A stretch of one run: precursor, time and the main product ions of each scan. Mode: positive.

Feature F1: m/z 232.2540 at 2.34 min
<mz_values>44.050 57.068 91.051 99.044 105.063 106.085 119.032 132.079 132.086 133.058 133.076 133.092 133.107 134.060 146.053 150.066 150.081 160.076 160.090 161.089 176.107 214.256 232.250</mz_values>
<intensity_values>3 3 3 3 3 6 3 6 10 3 3 16 3 3 3 3 3 13 3 100 3 3 3</intensity_values>

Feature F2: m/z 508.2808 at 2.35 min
<mz_values>44.050 266.265 367.282 367.312</mz_values>
<intensity_values>100 20 20 20</intensity_values>

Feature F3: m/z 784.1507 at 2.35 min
<mz_values>184.074 185.075 770.568 770.610</mz_values>
<intensity_values>100 5 4 3</intensity_values>

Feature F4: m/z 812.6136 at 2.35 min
<mz_values>184.076 185.080 753.473 753.496 806.581 812.611</mz_values>
<intensity_values>50 2 1 2 5 100</intensity_values>

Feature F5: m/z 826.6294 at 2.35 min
<mz_values>104.107 162.958 184.065 184.076 186.082 265.262 643.466 753.504 766.524 767.454 767.489 767.563 768.599 792.582 808.582 812.510 812.547 812.603 812.671 826.623</mz_values>
<intensity_values>3 3 50 42 3 3 6 3 3 18 25 3 3 3 3 3 6 34 10 100</intensity_values>

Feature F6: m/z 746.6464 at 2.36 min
<mz_values>184.074 185.080</mz_values>
<intensity_values>100 2</intensity_values>

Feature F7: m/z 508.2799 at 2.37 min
<mz_values>44.048 104.106 155.012 184.065 184.076 367.277 367.298</mz_values>
<intensity_values>100 67 33 67 33 67 33</intensity_values>

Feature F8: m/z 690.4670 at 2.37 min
<mz_values>184.070 549.477</mz_values>
<intensity_values>100 9</intensity_values>

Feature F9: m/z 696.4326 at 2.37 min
<mz_values>89.061 131.072 133.089 175.091 177.116 184.072 221.137 265.172 265.181 309.173 309.198 353.214 361.261 397.243 441.250 441.273 459.274 635.382 679.415 679.466 690.522 690.544 690.573 696.424</mz_values>
<intensity_values>50 10 67 10 40 20 50 20 10 10 10 10 10 20 10 10 10 10 100 10 20 10 10 65</intensity_values>

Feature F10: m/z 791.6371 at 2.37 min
<mz_values>60.077 71.074 86.090 104.101 184.076 185.067 186.076 386.265 480.313 551.326 601.516 648.459 649.519 650.479 650.536 650.590 725.468 732.456 732.540 733.522 733.579 773.566 774.547 782.157 784.588 789.109</mz_values>
<intensity_values>2 2 2 2 75 7 10 2 2 2 2 2 5 9 30 5 2 5 7 2 2 2 2 2 100 5</intensity_values>

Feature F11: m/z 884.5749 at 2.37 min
<mz_values>184.070 185.073 802.499 814.546 814.639 824.523 884.587</mz_values>
<intensity_values>19 10 10 19 67 10 100</intensity_values>

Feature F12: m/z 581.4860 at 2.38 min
<mz_values>83.081 95.076 119.089 279.258</mz_values>
<intensity_values>50 50 100 50</intensity_values>

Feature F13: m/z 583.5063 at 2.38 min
<mz_values>69.032 69.067 81.068 93.072 95.084 97.098 109.095 119.087 131.085 171.110 225.216 261.247 279.261 279.279 583.511</mz_values>
<intensity_values>33 67 67 33 67 33 33 33 33 33 33 33 67 100 67</intensity_values>

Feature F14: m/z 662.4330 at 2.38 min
<mz_values>184.072 324.155 662.428</mz_values>
<intensity_values>100 15 45</intensity_values>

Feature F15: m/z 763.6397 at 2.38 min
<mz_values>86.099 184.068 185.080 186.076 187.080 378.273 385.283 386.260 622.491 716.514 716.544 716.597 761.180</mz_values>
<intensity_values>2 100 41 20 3 2 2 3 3 3 14 3 2</intensity_values>

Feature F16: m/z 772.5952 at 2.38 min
<mz_values>184.072 772.593</mz_values>
<intensity_values>80 100</intensity_values>

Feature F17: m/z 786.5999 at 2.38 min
<mz_values>184.072 786.600</mz_values>
<intensity_values>66 100</intensity_values>

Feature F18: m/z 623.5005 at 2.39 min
<mz_values>57.068 71.081 85.094 93.067 117.069 121.099 135.112 145.095 145.107 169.107 184.074 239.230 265.257 337.270 339.283</mz_values>
<intensity_values>33 33 33 33 33 33 33 33 33 33 100 33 33 33 33</intensity_values>

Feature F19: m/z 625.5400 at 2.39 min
<mz_values>67.055 69.066 81.067 95.082 97.095 107.088 109.095 117.061 119.088 123.086 123.114 135.110 159.112 185.121 203.178 247.238 267.209 269.236 339.288 341.300 341.313 393.287 623.488 623.621</mz_values>
<intensity_values>27 13 13 13 13 13 13 13 13 27 13 13 13 13 40 13 13 13 100 13 13 27 13 13</intensity_values>

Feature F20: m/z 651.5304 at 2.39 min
<mz_values>81.067 83.085 85.105 91.052 93.067 95.077 105.073 109.096 117.069 119.088 121.099 133.094 184.069 185.067 201.158 341.305 649.487</mz_values>
<intensity_values>12 12 12 12 12 12 12 25 12 25 12 12 100 12 12 12 12</intensity_values>

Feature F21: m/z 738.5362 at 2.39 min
<mz_values>133.093 184.065 184.076 187.193 311.255 361.270 364.275 378.257 378.301 595.596 597.460 597.484 597.525 679.438 679.471 724.523 738.532</mz_values>
<intensity_values>6 25 13 6 6 50 6 6 6 6 32 25 25 19 32 6 100</intensity_values>

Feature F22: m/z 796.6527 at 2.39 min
<mz_values>86.095 162.955 166.056 184.073 185.075 185.096 186.064 186.080 613.444 613.497 655.503 655.528 655.557 655.586 668.454 697.501 737.478 737.547 753.458 753.481 756.477 756.512 756.566 756.620 794.048 794.107 794.147</mz_values>
<intensity_values>7 7 2 100 7 5 2 2 2 10 5 2 7 2 2 2 27 7 2 2 2 2 15 5 2 2 5</intensity_values>

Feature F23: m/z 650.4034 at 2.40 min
<mz_values>86.099 184.078</mz_values>
<intensity_values>3 100</intensity_values>

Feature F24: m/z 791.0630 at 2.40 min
<mz_values>71.072 86.095 124.999 184.074 185.077 186.078 187.086 339.296 649.498 649.541 650.523 774.607 774.658</mz_values>
<intensity_values>4 7 4 100 24 10 4 4 25 9 25 49 7</intensity_values>

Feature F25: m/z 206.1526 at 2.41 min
<mz_values>86.098 105.076 118.067</mz_values>
<intensity_values>100 20 20</intensity_values>

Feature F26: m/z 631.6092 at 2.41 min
<mz_values>341.300 627.488 627.537 627.558 631.606</mz_values>
<intensity_values>10 10 29 10 100</intensity_values>

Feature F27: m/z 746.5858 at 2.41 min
<mz_values>184.073 746.585</mz_values>
<intensity_values>99 100</intensity_values>

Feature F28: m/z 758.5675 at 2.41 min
<mz_values>184.073 758.574</mz_values>
<intensity_values>88 100</intensity_values>

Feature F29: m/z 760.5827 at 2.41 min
<mz_values>184.075 760.592</mz_values>
<intensity_values>100 76</intensity_values>

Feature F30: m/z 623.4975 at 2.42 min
<mz_values>57.070 67.055 71.087 79.045 81.070 93.071 95.083 109.098 119.085 121.097 131.095 135.115 155.081 157.094 184.061 191.177 199.141 313.256 313.269 337.260 337.283 338.272 339.294 599.478 623.499</mz_values>
<intensity_values>8 8 8 8 8 8 8 8 17 8 8 17 8 8 8 8 8 8 8 8 8 8 17 8 100</intensity_values>

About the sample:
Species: Homo sapiens
Mass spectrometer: ABI Sciex 6600 TripleTOF
Genotype: wild type
Material: Cultured cells
Strain: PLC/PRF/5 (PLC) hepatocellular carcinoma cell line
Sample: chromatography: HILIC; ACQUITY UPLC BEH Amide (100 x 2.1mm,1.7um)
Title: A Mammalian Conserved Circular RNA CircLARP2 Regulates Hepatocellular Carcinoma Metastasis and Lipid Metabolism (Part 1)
